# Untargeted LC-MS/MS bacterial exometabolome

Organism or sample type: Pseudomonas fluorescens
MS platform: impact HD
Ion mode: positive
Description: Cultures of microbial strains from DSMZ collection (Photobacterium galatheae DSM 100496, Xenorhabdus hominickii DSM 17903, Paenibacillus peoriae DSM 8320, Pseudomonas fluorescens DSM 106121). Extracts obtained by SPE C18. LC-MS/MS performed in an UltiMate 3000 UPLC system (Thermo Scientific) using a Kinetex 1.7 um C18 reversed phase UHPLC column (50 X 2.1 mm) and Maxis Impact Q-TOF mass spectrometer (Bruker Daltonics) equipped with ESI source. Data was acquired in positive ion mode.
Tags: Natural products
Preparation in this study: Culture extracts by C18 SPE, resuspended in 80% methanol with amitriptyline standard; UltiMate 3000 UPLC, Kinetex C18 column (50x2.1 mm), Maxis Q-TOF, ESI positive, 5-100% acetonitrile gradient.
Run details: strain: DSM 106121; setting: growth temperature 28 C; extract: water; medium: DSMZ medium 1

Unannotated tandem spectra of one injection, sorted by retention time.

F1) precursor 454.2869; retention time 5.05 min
m=314.2627 h=21 / m=313.2587 h=100 / m=283.2638 h=4 / m=282.2614 h=14 / m=154.9787 h=3.

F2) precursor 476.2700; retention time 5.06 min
m=434.2250 h=20 / m=433.2253 h=100 / m=415.2157 h=14 / m=339.2773 h=44 / m=314.2642 h=12 / m=313.2585 h=46 / m=307.0920 h=10 / m=251.0250 h=9 / m=194.9752 h=16 / m=120.9276 h=11.

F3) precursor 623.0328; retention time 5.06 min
m=623.0322 h=100 / m=558.0151 h=23 / m=541.0049 h=7 / m=540.0031 h=73 / m=477.9830 h=25 / m=475.9873 h=16 / m=455.9808 h=12 / m=415.9616 h=10 / m=413.9684 h=9 / m=393.9600 h=12.

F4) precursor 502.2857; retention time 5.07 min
m=499.2547 h=10 / m=459.2424 h=40 / m=438.2012 h=11 / m=340.2799 h=15 / m=339.2763 h=100 / m=194.9752 h=12 / m=163.9763 h=22 / m=120.9271 h=34 / m=109.0590 h=7 / m=104.9493 h=8.

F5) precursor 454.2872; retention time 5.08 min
m=314.2607 h=26 / m=313.2594 h=100 / m=282.2611 h=17 / m=97.0576 h=4.

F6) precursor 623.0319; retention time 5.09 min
m=623.0319 h=100 / m=558.0153 h=29 / m=541.0049 h=11 / m=540.0030 h=72 / m=477.9839 h=31 / m=475.9865 h=17 / m=455.9806 h=15 / m=415.9653 h=10 / m=413.9693 h=11 / m=393.9601 h=15.

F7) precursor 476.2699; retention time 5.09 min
m=434.2296 h=25 / m=433.2255 h=100 / m=415.2127 h=21 / m=363.1580 h=13 / m=353.2507 h=12 / m=339.2781 h=29 / m=313.2604 h=31 / m=307.0946 h=14 / m=251.0268 h=16 / m=194.9740 h=10.

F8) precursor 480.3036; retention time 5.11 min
m=341.2830 h=4 / m=340.2802 h=25 / m=339.2763 h=100 / m=309.2824 h=5 / m=308.2798 h=17 / m=265.2345 h=5 / m=154.9766 h=5 / m=135.0808 h=3.

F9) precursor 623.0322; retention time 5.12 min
m=623.0323 h=100 / m=558.0139 h=27 / m=541.0052 h=9 / m=540.0032 h=77 / m=477.9839 h=26 / m=475.9879 h=14 / m=455.9816 h=14 / m=415.9669 h=7 / m=413.9671 h=11 / m=393.9607 h=12.

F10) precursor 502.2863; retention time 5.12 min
m=502.2883 h=9 / m=461.2505 h=4 / m=460.2460 h=27 / m=459.2424 h=100 / m=441.2311 h=11 / m=379.2730 h=6 / m=340.2802 h=8 / m=339.2763 h=26 / m=194.9763 h=11 / m=120.9264 h=9.

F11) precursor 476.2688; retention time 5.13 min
m=434.2268 h=8 / m=433.2256 h=33 / m=363.1608 h=5 / m=339.2776 h=100 / m=313.2568 h=9 / m=308.2799 h=18 / m=307.0902 h=8 / m=251.0268 h=6 / m=194.9765 h=6 / m=95.0399 h=5.

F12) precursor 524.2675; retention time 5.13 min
m=524.2691 h=56 / m=481.2209 h=11 / m=465.2153 h=8 / m=464.2200 h=29 / m=463.2153 h=100 / m=437.1739 h=5 / m=185.9617 h=7 / m=167.9503 h=35 / m=142.9098 h=6 / m=124.8978 h=7.

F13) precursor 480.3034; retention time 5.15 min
m=341.2811 h=4 / m=340.2805 h=25 / m=339.2764 h=100 / m=309.2831 h=5 / m=308.2807 h=16 / m=265.2339 h=3 / m=172.9928 h=4 / m=154.9783 h=6 / m=121.0617 h=6 / m=95.0397 h=5.

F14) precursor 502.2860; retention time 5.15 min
m=502.2867 h=10 / m=461.2486 h=7 / m=460.2456 h=28 / m=459.2417 h=100 / m=441.2281 h=10 / m=340.2751 h=9 / m=339.2749 h=34 / m=194.9768 h=9 / m=163.9797 h=4 / m=120.9277 h=12.

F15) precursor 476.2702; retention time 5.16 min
m=433.2251 h=27 / m=363.1567 h=10 / m=340.2808 h=7 / m=339.2754 h=100 / m=313.2582 h=10 / m=308.2808 h=27 / m=307.0938 h=14 / m=251.0265 h=11 / m=104.9517 h=6 / m=95.0432 h=7.

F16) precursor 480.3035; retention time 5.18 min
m=341.2793 h=3 / m=340.2810 h=19 / m=339.2759 h=100 / m=309.2802 h=7 / m=308.2777 h=19 / m=154.9771 h=7 / m=135.0813 h=6 / m=109.0597 h=3 / m=98.9409 h=5 / m=83.0371 h=3.

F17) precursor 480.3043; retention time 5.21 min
m=340.2795 h=17 / m=339.2766 h=100 / m=309.2853 h=6 / m=308.2791 h=19 / m=265.2341 h=4 / m=154.9770 h=8 / m=141.9930 h=4 / m=138.9450 h=4 / m=135.0823 h=6 / m=109.0599 h=8.

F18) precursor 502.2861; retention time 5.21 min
m=502.2882 h=12 / m=461.2515 h=7 / m=460.2461 h=24 / m=459.2416 h=100 / m=441.2307 h=17 / m=340.2787 h=5 / m=339.2755 h=36 / m=194.9718 h=6 / m=120.9263 h=9 / m=104.9519 h=8.

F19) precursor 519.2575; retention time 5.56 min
m=519.2579 h=100 / m=517.3681 h=15 / m=307.0938 h=2 / m=268.9775 h=1 / m=228.9639 h=2 / m=195.1126 h=2 / m=173.1017 h=2 / m=134.9676 h=1 / m=128.9161 h=2 / m=104.9506 h=4.

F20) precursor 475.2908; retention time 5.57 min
m=473.3387 h=37 / m=419.2290 h=11 / m=365.1633 h=8 / m=364.1649 h=23 / m=363.1598 h=95 / m=308.0999 h=22 / m=307.0932 h=83 / m=269.0378 h=7 / m=251.0277 h=100 / m=163.0005 h=7.

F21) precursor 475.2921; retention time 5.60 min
m=473.3388 h=20 / m=419.2264 h=13 / m=364.1650 h=28 / m=363.1611 h=91 / m=308.0963 h=19 / m=307.0949 h=100 / m=252.0308 h=14 / m=251.0267 h=69 / m=128.9147 h=8 / m=104.9498 h=8.

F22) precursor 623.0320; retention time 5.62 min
m=623.0325 h=100 / m=558.0143 h=31 / m=541.0079 h=10 / m=540.0024 h=75 / m=477.9845 h=34 / m=475.9899 h=18 / m=455.9830 h=10 / m=415.9643 h=11 / m=413.9677 h=11 / m=393.9629 h=16.

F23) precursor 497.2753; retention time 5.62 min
m=497.2735 h=100 / m=442.2164 h=6 / m=441.2127 h=28 / m=365.1634 h=4 / m=337.0881 h=5 / m=186.9663 h=8 / m=163.0796 h=6 / m=128.9161 h=8 / m=104.9502 h=13.

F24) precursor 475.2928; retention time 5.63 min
m=473.3398 h=15 / m=419.2267 h=16 / m=364.1642 h=14 / m=363.1599 h=93 / m=309.1043 h=3 / m=308.0968 h=10 / m=307.0939 h=100 / m=252.0311 h=5 / m=251.0269 h=93 / m=147.0814 h=3.

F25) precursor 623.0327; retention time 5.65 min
m=623.0323 h=100 / m=558.0146 h=27 / m=541.0062 h=8 / m=540.0034 h=78 / m=477.9843 h=31 / m=475.9883 h=16 / m=455.9797 h=13 / m=415.9650 h=11 / m=413.9677 h=10 / m=393.9600 h=16.

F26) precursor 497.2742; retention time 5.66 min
m=497.2755 h=100 / m=443.2148 h=3 / m=442.2162 h=5 / m=441.2107 h=30 / m=385.1445 h=2 / m=186.9681 h=2 / m=104.9485 h=6.

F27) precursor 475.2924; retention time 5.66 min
m=473.3407 h=4 / m=419.2281 h=7 / m=364.1642 h=17 / m=363.1596 h=85 / m=308.0986 h=10 / m=307.0939 h=100 / m=252.0297 h=11 / m=251.0256 h=63 / m=147.0814 h=5.

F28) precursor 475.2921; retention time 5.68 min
m=419.2267 h=6 / m=364.1635 h=17 / m=363.1613 h=70 / m=308.0962 h=18 / m=307.0945 h=100 / m=252.0296 h=9 / m=251.0259 h=75.

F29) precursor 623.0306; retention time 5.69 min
m=623.0306 h=100 / m=558.0157 h=28 / m=541.0033 h=9 / m=540.0018 h=82 / m=477.9829 h=31 / m=475.9861 h=17 / m=455.9794 h=19 / m=415.9625 h=9 / m=413.9666 h=11 / m=393.9611 h=16.

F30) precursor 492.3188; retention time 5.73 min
m=420.2331 h=9 / m=419.2291 h=24 / m=364.1639 h=15 / m=363.1619 h=100 / m=308.0945 h=7 / m=307.0942 h=68 / m=251.0257 h=26 / m=186.9640 h=10 / m=128.9137 h=6 / m=104.9501 h=8.

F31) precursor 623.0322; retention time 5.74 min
m=623.0325 h=100 / m=558.0156 h=26 / m=541.0034 h=11 / m=540.0018 h=72 / m=477.9840 h=32 / m=475.9877 h=17 / m=455.9815 h=12 / m=415.9634 h=11 / m=413.9685 h=9 / m=393.9629 h=14.

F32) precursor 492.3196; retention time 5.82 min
m=420.2286 h=7 / m=419.2250 h=24 / m=364.1655 h=10 / m=363.1592 h=100 / m=308.1005 h=8 / m=307.0942 h=60 / m=262.9626 h=7 / m=251.0254 h=25 / m=186.9671 h=19 / m=104.9490 h=13.

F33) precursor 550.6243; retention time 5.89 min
m=550.6282 h=100 / m=419.2282 h=15 / m=363.1631 h=29 / m=307.0910 h=11 / m=184.8569 h=9 / m=175.0024 h=5 / m=160.9864 h=5 / m=123.0405 h=10.

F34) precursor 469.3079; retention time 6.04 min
m=469.3073 h=100 / m=386.2612 h=3 / m=325.1826 h=3 / m=188.0350 h=3 / m=184.8616 h=11 / m=183.0311 h=3 / m=137.0224 h=3 / m=123.0046 h=3 / m=104.9484 h=5.

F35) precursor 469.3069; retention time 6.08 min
m=469.3071 h=100 / m=223.0736 h=4 / m=189.0618 h=4 / m=188.0384 h=6 / m=184.8595 h=16 / m=104.9483 h=11 / m=80.9010 h=4.

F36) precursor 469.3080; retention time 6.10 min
m=469.3077 h=100 / m=467.2768 h=4 / m=266.8697 h=5 / m=237.0841 h=4 / m=188.0414 h=9 / m=184.8622 h=30 / m=146.9680 h=5 / m=128.9144 h=4 / m=104.9488 h=6.

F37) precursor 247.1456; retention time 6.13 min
m=165.0815 h=8 / m=148.0520 h=31 / m=125.0535 h=8 / m=124.0483 h=100 / m=107.9260 h=5 / m=107.0184 h=9 / m=104.9482 h=11 / m=82.8994 h=11.

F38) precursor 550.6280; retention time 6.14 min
m=550.6270 h=100 / m=346.7766 h=5 / m=307.0939 h=4 / m=298.3255 h=4 / m=266.8763 h=4 / m=226.8566 h=3 / m=223.0440 h=3 / m=186.9724 h=3 / m=184.8614 h=8 / m=128.9156 h=4.

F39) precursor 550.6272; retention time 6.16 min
m=550.6258 h=100 / m=364.1633 h=6 / m=363.1628 h=16 / m=282.2667 h=4 / m=268.9760 h=3 / m=266.8669 h=4 / m=244.9320 h=3 / m=184.8575 h=11 / m=123.0065 h=4.

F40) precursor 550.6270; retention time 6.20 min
m=550.6277 h=100 / m=371.0857 h=4 / m=363.1632 h=9 / m=355.0565 h=10 / m=307.0964 h=7 / m=299.0439 h=10 / m=284.9917 h=4 / m=225.0217 h=5 / m=223.0393 h=6 / m=184.8608 h=8.

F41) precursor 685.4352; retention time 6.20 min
m=685.4376 h=100 / m=520.2525 h=6 / m=519.2525 h=26 / m=509.4510 h=5 / m=324.8354 h=8 / m=266.8740 h=6 / m=228.9592 h=9 / m=184.8630 h=5.

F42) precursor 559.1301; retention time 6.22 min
m=559.1276 h=100 / m=358.0535 h=5 / m=357.0534 h=11 / m=355.0582 h=5 / m=301.1981 h=8 / m=300.0478 h=6 / m=285.9918 h=5 / m=223.0396 h=13 / m=186.9663 h=5 / m=184.8609 h=8.

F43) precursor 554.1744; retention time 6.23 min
m=551.6305 h=27 / m=371.0890 h=23 / m=356.0584 h=26 / m=355.0574 h=100 / m=301.0404 h=19 / m=300.0442 h=23 / m=299.0449 h=79 / m=284.9929 h=43 / m=225.0202 h=51 / m=223.0396 h=88.

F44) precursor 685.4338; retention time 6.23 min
m=685.4391 h=100 / m=531.4304 h=6 / m=520.2588 h=9 / m=519.2581 h=27 / m=509.4521 h=5 / m=497.2729 h=6 / m=346.7730 h=5 / m=301.1958 h=6 / m=242.8269 h=5 / m=184.8614 h=7.

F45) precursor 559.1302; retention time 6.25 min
m=559.1287 h=100 / m=357.0555 h=18 / m=301.1942 h=33 / m=301.0440 h=11 / m=299.0447 h=9 / m=227.0173 h=10 / m=225.0271 h=15 / m=224.0396 h=9 / m=223.0399 h=19 / m=184.8581 h=13.

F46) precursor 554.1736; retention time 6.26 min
m=551.6285 h=36 / m=371.0883 h=23 / m=357.0564 h=19 / m=356.0608 h=24 / m=355.0579 h=100 / m=299.0460 h=57 / m=284.9906 h=33 / m=225.0193 h=47 / m=224.0418 h=19 / m=223.0401 h=78.

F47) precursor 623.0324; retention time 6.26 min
m=623.0328 h=100 / m=558.0134 h=21 / m=541.0093 h=7 / m=540.0024 h=67 / m=477.9806 h=24 / m=475.9879 h=10 / m=455.9770 h=11 / m=415.9655 h=8 / m=393.9584 h=14 / m=351.9463 h=6.

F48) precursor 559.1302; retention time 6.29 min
m=559.1306 h=100 / m=519.2485 h=8 / m=356.0703 h=7 / m=346.7758 h=8 / m=301.1963 h=10 / m=301.0443 h=8 / m=286.9919 h=11 / m=228.9609 h=12 / m=223.0423 h=11 / m=184.8618 h=17.

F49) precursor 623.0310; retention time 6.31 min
m=623.0315 h=100 / m=558.0177 h=24 / m=541.0054 h=8 / m=540.0035 h=74 / m=477.9837 h=26 / m=475.9887 h=14 / m=455.9792 h=12 / m=415.9627 h=9 / m=413.9659 h=9 / m=393.9605 h=10.

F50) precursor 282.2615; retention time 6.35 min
m=135.0789 h=40 / m=123.0774 h=44 / m=107.0435 h=36 / m=102.0481 h=100 / m=97.0539 h=36 / m=97.0195 h=38 / m=83.0404 h=33.

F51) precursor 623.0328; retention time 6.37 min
m=623.0316 h=100 / m=558.0131 h=24 / m=541.0043 h=11 / m=540.0027 h=69 / m=477.9858 h=27 / m=475.9879 h=20 / m=455.9812 h=14 / m=415.9616 h=11 / m=413.9675 h=8 / m=393.9603 h=12.

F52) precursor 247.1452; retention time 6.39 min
m=184.8617 h=6 / m=166.9780 h=6 / m=165.0816 h=12 / m=149.0562 h=6 / m=148.0541 h=18 / m=125.0511 h=5 / m=124.0489 h=100 / m=107.0192 h=8 / m=104.9488 h=7 / m=80.8996 h=7.

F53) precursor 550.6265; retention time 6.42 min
m=550.6266 h=100 / m=363.1566 h=3 / m=355.0550 h=4 / m=346.7802 h=4 / m=302.7912 h=3 / m=298.3273 h=2 / m=266.8697 h=3 / m=237.0865 h=3 / m=209.9210 h=3 / m=184.8610 h=13.

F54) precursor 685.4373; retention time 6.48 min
m=685.4371 h=100 / m=629.4156 h=5 / m=531.4268 h=5 / m=520.2645 h=4 / m=519.2614 h=11 / m=509.4582 h=6 / m=346.7709 h=6 / m=184.8608 h=10 / m=162.8763 h=3 / m=120.9253 h=3.

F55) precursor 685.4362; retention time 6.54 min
m=685.4354 h=100 / m=629.4110 h=3 / m=545.4489 h=4 / m=520.2585 h=3 / m=519.2637 h=3 / m=509.4450 h=4 / m=346.7746 h=3 / m=284.7925 h=3 / m=184.8588 h=4 / m=163.9781 h=6.

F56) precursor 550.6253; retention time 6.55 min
m=550.6251 h=100 / m=547.4249 h=2 / m=363.1526 h=3 / m=346.7757 h=6 / m=344.9653 h=2 / m=298.3276 h=3 / m=266.8721 h=2 / m=242.8264 h=2 / m=184.8602 h=15 / m=128.9174 h=2.

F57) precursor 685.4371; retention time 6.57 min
m=685.4396 h=100 / m=629.4102 h=2 / m=524.4711 h=2 / m=520.2690 h=3 / m=519.2595 h=5 / m=509.4530 h=4 / m=347.7781 h=3 / m=185.8612 h=3 / m=184.8592 h=5 / m=163.9760 h=4.

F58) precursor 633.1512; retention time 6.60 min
m=633.1495 h=100 / m=357.0567 h=19 / m=355.0599 h=11 / m=301.0430 h=11 / m=300.0483 h=6 / m=286.9900 h=8 / m=225.0354 h=9 / m=224.0396 h=8 / m=223.0399 h=12 / m=184.8607 h=7.

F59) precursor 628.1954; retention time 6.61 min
m=371.0903 h=28 / m=359.0178 h=33 / m=356.0569 h=39 / m=355.0576 h=100 / m=300.0485 h=22 / m=299.0460 h=59 / m=284.9941 h=36 / m=225.0228 h=24 / m=223.0412 h=62 / m=167.0247 h=18.

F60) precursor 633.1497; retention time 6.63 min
m=633.1503 h=100 / m=357.0566 h=24 / m=356.0579 h=13 / m=355.0576 h=9 / m=329.2291 h=25 / m=299.0467 h=10 / m=225.0383 h=9 / m=225.0177 h=9 / m=223.0386 h=9 / m=184.8591 h=7.

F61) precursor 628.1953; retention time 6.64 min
m=371.0907 h=20 / m=359.0175 h=31 / m=357.0555 h=23 / m=356.0592 h=33 / m=355.0580 h=100 / m=300.0473 h=12 / m=299.0453 h=58 / m=284.9926 h=37 / m=225.0189 h=25 / m=223.0399 h=56.

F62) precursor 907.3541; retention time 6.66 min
m=907.3530 h=100 / m=905.6104 h=2 / m=887.3927 h=2 / m=768.2773 h=2 / m=519.2544 h=2 / m=446.7111 h=2 / m=346.7771 h=1 / m=184.8600 h=2 / m=124.0486 h=4.

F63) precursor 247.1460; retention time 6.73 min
m=184.8581 h=9 / m=148.0530 h=21 / m=124.0485 h=100 / m=80.8987 h=11.

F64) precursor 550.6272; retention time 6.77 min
m=550.6270 h=100 / m=413.2558 h=7 / m=363.1584 h=2 / m=346.7757 h=3 / m=298.3310 h=3 / m=291.1389 h=2 / m=242.8286 h=3 / m=209.9191 h=1 / m=184.8609 h=13 / m=123.0767 h=2.

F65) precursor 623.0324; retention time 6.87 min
m=623.0334 h=100 / m=558.0158 h=28 / m=541.0000 h=7 / m=540.0034 h=66 / m=477.9834 h=18 / m=475.9887 h=10 / m=455.9812 h=9 / m=413.9671 h=7 / m=393.9559 h=10 / m=184.8607 h=11.

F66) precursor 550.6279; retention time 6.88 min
m=550.6256 h=100 / m=511.2833 h=1 / m=419.2245 h=1 / m=347.7747 h=2 / m=346.7775 h=2 / m=298.3307 h=2 / m=266.8745 h=1 / m=242.8269 h=1 / m=185.8652 h=1 / m=184.8612 h=8.

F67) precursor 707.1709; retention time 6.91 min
m=707.1709 h=100 / m=705.4407 h=4 / m=704.4290 h=5 / m=361.0138 h=3 / m=357.0557 h=10 / m=356.0591 h=4 / m=355.0549 h=3 / m=286.9933 h=3 / m=223.0412 h=5 / m=184.8612 h=4.

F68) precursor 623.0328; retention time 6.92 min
m=623.0332 h=100 / m=558.0150 h=31 / m=541.0049 h=9 / m=540.0015 h=74 / m=477.9822 h=28 / m=475.9885 h=14 / m=415.9643 h=19 / m=413.9663 h=11 / m=393.9624 h=13 / m=184.8606 h=28.

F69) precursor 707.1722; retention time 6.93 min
m=707.1726 h=100 / m=704.4266 h=5 / m=361.0149 h=8 / m=357.0571 h=9 / m=355.0591 h=6 / m=300.0474 h=5 / m=299.0468 h=5 / m=286.9901 h=4 / m=225.0243 h=4 / m=223.0402 h=6.

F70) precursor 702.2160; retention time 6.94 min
m=643.4297 h=29 / m=523.4680 h=27 / m=429.0802 h=27 / m=359.0197 h=53 / m=357.0556 h=30 / m=356.0573 h=42 / m=355.0590 h=100 / m=299.0467 h=51 / m=284.9926 h=35 / m=223.0395 h=61.

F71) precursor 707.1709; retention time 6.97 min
m=707.1714 h=100 / m=705.4323 h=8 / m=704.4266 h=10 / m=607.3939 h=7 / m=357.0566 h=7 / m=355.0617 h=8 / m=299.0500 h=5 / m=284.7958 h=7 / m=223.0415 h=8 / m=184.8611 h=10.

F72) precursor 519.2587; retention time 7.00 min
m=519.2574 h=100 / m=517.4650 h=2 / m=517.4258 h=1 / m=517.3576 h=1 / m=516.3917 h=2 / m=337.0871 h=2 / m=265.0884 h=1 / m=185.8658 h=1 / m=184.8627 h=3 / m=107.9227 h=1.

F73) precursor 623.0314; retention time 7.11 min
m=623.0324 h=100 / m=558.0121 h=18 / m=540.0037 h=77 / m=477.9838 h=26 / m=475.9836 h=13 / m=455.9805 h=13 / m=413.9687 h=13 / m=393.9628 h=8 / m=351.9414 h=8 / m=184.8590 h=15.

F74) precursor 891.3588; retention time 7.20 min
m=891.3619 h=100 / m=888.7899 h=1 / m=776.4980 h=1 / m=720.1458 h=1 / m=446.7175 h=2 / m=416.1302 h=2 / m=415.1347 h=2 / m=242.8258 h=1 / m=186.9686 h=2 / m=184.8614 h=3.

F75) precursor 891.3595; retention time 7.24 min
m=891.3625 h=100 / m=889.8550 h=4 / m=484.4033 h=7 / m=415.1342 h=5 / m=307.1407 h=4 / m=284.7958 h=5 / m=275.1049 h=4.

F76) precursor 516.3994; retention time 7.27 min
m=516.4001 h=100 / m=335.1326 h=3 / m=295.2206 h=3 / m=294.2211 h=3 / m=263.1397 h=4 / m=242.8273 h=4 / m=186.9678 h=3 / m=184.8583 h=4 / m=181.0561 h=3 / m=104.9480 h=3.

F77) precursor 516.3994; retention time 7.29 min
m=516.3998 h=100 / m=514.3826 h=3 / m=513.3934 h=3 / m=444.3795 h=3 / m=294.2251 h=3 / m=266.8790 h=3 / m=186.9688 h=2 / m=184.8591 h=12 / m=104.9498 h=6 / m=80.8978 h=3.

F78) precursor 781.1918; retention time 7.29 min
m=781.1932 h=100 / m=542.4140 h=7 / m=516.3994 h=8 / m=361.0161 h=4 / m=357.0589 h=7 / m=356.0568 h=8 / m=355.0619 h=7 / m=300.0515 h=5 / m=223.0372 h=5 / m=184.8622 h=6.

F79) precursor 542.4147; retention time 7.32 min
m=542.4152 h=100 / m=540.3190 h=2 / m=539.2808 h=2 / m=320.2468 h=4 / m=317.1924 h=3 / m=263.1450 h=4 / m=193.0535 h=2 / m=186.9674 h=2 / m=185.8590 h=2 / m=184.8570 h=9.

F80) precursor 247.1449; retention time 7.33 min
m=184.8586 h=9 / m=168.0474 h=5 / m=166.9781 h=7 / m=165.0804 h=6 / m=148.0524 h=27 / m=125.0509 h=11 / m=124.0478 h=100 / m=107.9235 h=6 / m=104.9491 h=6.

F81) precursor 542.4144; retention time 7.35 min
m=542.4150 h=100 / m=341.1472 h=4 / m=320.2392 h=9 / m=318.1970 h=5 / m=317.1920 h=5 / m=263.1427 h=6 / m=262.1591 h=4 / m=241.1310 h=5 / m=184.8611 h=15 / m=123.0027 h=4.

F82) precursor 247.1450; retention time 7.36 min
m=186.8556 h=5 / m=185.8569 h=5 / m=184.8616 h=12 / m=165.0826 h=12 / m=148.0500 h=27 / m=125.0514 h=10 / m=124.0475 h=100 / m=107.9249 h=6 / m=107.0171 h=7 / m=104.9541 h=5.

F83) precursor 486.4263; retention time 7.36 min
m=486.4237 h=100 / m=484.4077 h=18 / m=425.2481 h=5 / m=337.0868 h=6 / m=284.7899 h=5 / m=251.1079 h=5 / m=186.9654 h=5 / m=184.8593 h=11 / m=160.9871 h=4 / m=104.9514 h=8.

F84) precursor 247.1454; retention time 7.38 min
m=184.8598 h=11 / m=165.0826 h=5 / m=149.0571 h=4 / m=148.0524 h=16 / m=125.0497 h=6 / m=124.0480 h=100 / m=80.9001 h=5.

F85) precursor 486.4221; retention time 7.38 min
m=486.4230 h=100 / m=484.4137 h=17 / m=409.2442 h=2 / m=346.7747 h=2 / m=302.8452 h=3 / m=266.8712 h=2 / m=197.0532 h=3 / m=186.9686 h=4 / m=184.8603 h=19 / m=162.8781 h=4.

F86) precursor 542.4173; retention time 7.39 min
m=542.4145 h=100 / m=486.4260 h=9 / m=320.2413 h=10 / m=284.8010 h=6 / m=263.1424 h=6 / m=237.0917 h=9 / m=185.8645 h=6 / m=184.8623 h=27 / m=181.0540 h=9 / m=104.9483 h=8.

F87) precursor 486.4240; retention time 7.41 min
m=486.4233 h=100 / m=484.4047 h=13 / m=323.1395 h=2 / m=245.0922 h=2 / m=242.8259 h=2 / m=197.0492 h=2 / m=185.8609 h=2 / m=184.8610 h=7 / m=132.9526 h=2 / m=104.9518 h=3.

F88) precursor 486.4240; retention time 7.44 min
m=486.4230 h=100 / m=484.4071 h=22 / m=323.1439 h=4 / m=284.7973 h=3 / m=195.1455 h=2 / m=195.0719 h=2 / m=184.8600 h=12 / m=182.8642 h=2 / m=162.8756 h=4 / m=80.8988 h=3.

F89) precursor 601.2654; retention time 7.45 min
m=599.4852 h=8 / m=521.2612 h=3 / m=520.2637 h=19 / m=519.2593 h=100 / m=517.3984 h=3 / m=262.1611 h=5 / m=186.9675 h=4 / m=184.8615 h=5 / m=181.0541 h=4 / m=104.9502 h=4.

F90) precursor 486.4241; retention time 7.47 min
m=486.4235 h=100 / m=484.4070 h=19 / m=483.2733 h=3 / m=284.7978 h=5 / m=283.2453 h=3 / m=255.0987 h=3 / m=253.0882 h=3 / m=209.0557 h=3 / m=184.8580 h=16 / m=123.0049 h=3.

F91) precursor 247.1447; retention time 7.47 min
m=184.8603 h=14 / m=165.0836 h=11 / m=148.0531 h=14 / m=125.0535 h=7 / m=124.0486 h=100 / m=107.0155 h=5.

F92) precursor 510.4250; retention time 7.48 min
m=510.4242 h=100 / m=449.2323 h=4 / m=295.1328 h=5 / m=285.7968 h=5 / m=251.0991 h=4 / m=185.8651 h=4 / m=184.8609 h=20 / m=137.0231 h=4 / m=123.0043 h=5 / m=104.9475 h=9.

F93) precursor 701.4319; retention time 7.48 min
m=701.4337 h=100 / m=699.5526 h=6 / m=699.4175 h=8 / m=698.9946 h=8 / m=698.4896 h=9 / m=643.4316 h=7 / m=545.4500 h=10 / m=523.4686 h=12 / m=186.9647 h=8 / m=184.8640 h=6.

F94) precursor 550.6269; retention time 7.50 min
m=550.6267 h=100 / m=547.5154 h=1 / m=486.0886 h=1 / m=346.7764 h=1 / m=318.9022 h=1 / m=298.3311 h=3 / m=251.0715 h=1 / m=184.8611 h=2 / m=104.9483 h=1.

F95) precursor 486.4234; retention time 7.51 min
m=486.4240 h=100 / m=484.4110 h=2 / m=223.0666 h=1 / m=197.0531 h=2 / m=195.0697 h=2 / m=186.9663 h=2 / m=184.8633 h=3 / m=138.9488 h=1 / m=137.0162 h=1 / m=82.8990 h=1.

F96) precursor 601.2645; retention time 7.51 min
m=599.5045 h=7 / m=599.3038 h=5 / m=544.4391 h=4 / m=542.4121 h=6 / m=520.2610 h=35 / m=519.2583 h=100 / m=516.3953 h=8 / m=337.0928 h=5 / m=262.1570 h=9 / m=184.8610 h=8.

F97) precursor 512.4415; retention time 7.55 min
m=512.4393 h=100 / m=510.4254 h=23 / m=509.2609 h=6 / m=283.2476 h=8 / m=256.2444 h=8 / m=209.0529 h=13 / m=184.8592 h=11 / m=181.0541 h=7 / m=160.9852 h=6 / m=123.0056 h=8.

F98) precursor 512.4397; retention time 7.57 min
m=512.4391 h=100 / m=510.4199 h=11 / m=510.2525 h=4 / m=509.2536 h=4 / m=381.1746 h=4 / m=283.2509 h=8 / m=256.2441 h=8 / m=197.0515 h=4 / m=184.8592 h=22 / m=123.0034 h=8.

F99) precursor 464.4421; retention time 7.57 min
m=291.1076 h=9 / m=257.2467 h=24 / m=256.2433 h=100 / m=226.1935 h=28 / m=209.1645 h=38 / m=184.8593 h=28 / m=179.1517 h=11 / m=132.9507 h=10 / m=123.0036 h=9 / m=83.0007 h=9.

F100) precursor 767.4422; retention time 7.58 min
m=765.4202 h=5 / m=687.4537 h=10 / m=686.4425 h=39 / m=685.4384 h=100 / m=519.2562 h=7 / m=486.4228 h=6 / m=242.8248 h=4 / m=184.8601 h=9 / m=104.9471 h=4 / m=102.0850 h=11.

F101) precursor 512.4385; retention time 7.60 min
m=512.4413 h=100 / m=510.4235 h=3 / m=509.5815 h=3 / m=295.1345 h=2 / m=267.0996 h=2 / m=256.2429 h=3 / m=184.8629 h=7 / m=181.0545 h=3 / m=137.0213 h=3 / m=104.9520 h=4.

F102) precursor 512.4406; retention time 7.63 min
m=512.4410 h=100 / m=346.7789 h=2 / m=283.2434 h=3 / m=268.9799 h=4 / m=256.2432 h=2 / m=223.0742 h=3 / m=186.9669 h=4 / m=184.8601 h=8 / m=123.0023 h=4 / m=104.9491 h=2.

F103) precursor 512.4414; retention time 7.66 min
m=512.4410 h=100 / m=349.1553 h=3 / m=283.2480 h=4 / m=256.2426 h=3 / m=244.9393 h=3 / m=237.0835 h=3 / m=186.9639 h=3 / m=184.8587 h=5 / m=175.0043 h=3 / m=104.9492 h=3.

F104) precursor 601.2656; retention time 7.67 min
m=599.5498 h=5 / m=599.5047 h=4 / m=599.4277 h=4 / m=520.2586 h=33 / m=519.2592 h=100 / m=518.3577 h=4 / m=513.4561 h=4 / m=186.9629 h=6 / m=184.8593 h=5 / m=104.9487 h=6.

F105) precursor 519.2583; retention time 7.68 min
m=519.2581 h=100 / m=517.4628 h=3 / m=517.3613 h=2 / m=444.3800 h=3 / m=309.1519 h=1 / m=267.1033 h=1 / m=196.9655 h=1 / m=184.8598 h=5 / m=181.0562 h=1 / m=104.9478 h=1.

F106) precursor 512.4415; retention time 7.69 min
m=512.4402 h=100 / m=439.2225 h=3 / m=337.1279 h=3 / m=285.8010 h=3 / m=249.0885 h=3 / m=193.0553 h=4 / m=186.9667 h=5 / m=184.8608 h=10 / m=123.0017 h=6 / m=104.9499 h=4.

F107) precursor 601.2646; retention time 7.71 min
m=599.5370 h=9 / m=599.3388 h=4 / m=521.2614 h=4 / m=520.2614 h=31 / m=519.2576 h=100 / m=518.3553 h=9 / m=338.0973 h=4 / m=184.8593 h=6 / m=123.0019 h=5 / m=104.9500 h=8.

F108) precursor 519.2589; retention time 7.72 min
m=519.2581 h=100 / m=517.4686 h=2 / m=517.3429 h=2 / m=517.3080 h=1 / m=444.3774 h=2 / m=295.1364 h=1 / m=184.8604 h=2 / m=172.9481 h=2 / m=123.0766 h=2 / m=104.9506 h=1.

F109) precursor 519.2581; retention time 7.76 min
m=519.2585 h=100 / m=517.4715 h=2 / m=517.3740 h=3 / m=444.3794 h=2 / m=191.0421 h=1 / m=186.9663 h=4 / m=184.8602 h=3 / m=175.0035 h=2 / m=132.9507 h=2 / m=104.9501 h=3.

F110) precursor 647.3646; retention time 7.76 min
m=647.3661 h=100 / m=588.5536 h=1 / m=587.5502 h=3 / m=342.2271 h=1 / m=337.0953 h=1 / m=267.0977 h=1 / m=195.0719 h=1 / m=193.0606 h=1 / m=175.0055 h=1 / m=123.0026 h=1.

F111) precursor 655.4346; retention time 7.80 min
m=655.4366 h=100 / m=488.4389 h=4 / m=462.3003 h=6 / m=461.2928 h=24 / m=460.2891 h=67 / m=447.2797 h=4 / m=446.2724 h=7 / m=445.2664 h=13 / m=417.2333 h=5 / m=137.0202 h=5.

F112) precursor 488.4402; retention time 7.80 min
m=488.4402 h=100 / m=485.3737 h=4 / m=323.1406 h=11 / m=267.1259 h=4 / m=259.0335 h=4 / m=237.0885 h=7 / m=184.8582 h=7 / m=160.9882 h=4 / m=123.0004 h=4 / m=104.9499 h=9.

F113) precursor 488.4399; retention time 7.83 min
m=488.4385 h=100 / m=359.1403 h=4 / m=323.1381 h=8 / m=231.0381 h=4 / m=186.9671 h=5 / m=184.8603 h=12 / m=172.9510 h=4 / m=162.9641 h=3 / m=123.0041 h=7 / m=104.9493 h=4.

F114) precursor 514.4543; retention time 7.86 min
m=514.4561 h=100 / m=512.4913 h=5 / m=283.2442 h=5 / m=256.2429 h=5 / m=186.9629 h=5 / m=184.8605 h=6 / m=179.0741 h=4 / m=123.0777 h=3 / m=123.0010 h=4 / m=104.9482 h=7.

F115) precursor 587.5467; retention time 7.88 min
m=587.5477 h=100 / m=585.4654 h=2 / m=531.3876 h=2 / m=530.3734 h=1 / m=519.2492 h=4 / m=475.3075 h=1 / m=223.0716 h=2 / m=197.0519 h=1 / m=186.9664 h=2 / m=104.9487 h=2.

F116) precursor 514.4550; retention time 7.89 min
m=514.4563 h=100 / m=512.4338 h=6 / m=283.2487 h=6 / m=255.0967 h=6 / m=203.0012 h=6 / m=195.0766 h=6 / m=186.9661 h=5 / m=184.8607 h=14 / m=163.0393 h=6 / m=123.0042 h=6.

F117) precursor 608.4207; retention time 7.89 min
m=608.4195 h=100 / m=606.4445 h=2 / m=605.4259 h=2 / m=339.1589 h=1 / m=267.1032 h=2 / m=193.0546 h=1 / m=186.9685 h=4 / m=184.8589 h=2 / m=160.9872 h=2 / m=104.9516 h=2.

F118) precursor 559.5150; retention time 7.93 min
m=559.5160 h=100 / m=557.4520 h=7 / m=557.2908 h=4 / m=519.2572 h=8 / m=501.3816 h=7 / m=337.0948 h=6 / m=293.1553 h=5 / m=269.1189 h=4 / m=266.8765 h=4 / m=255.1000 h=6.
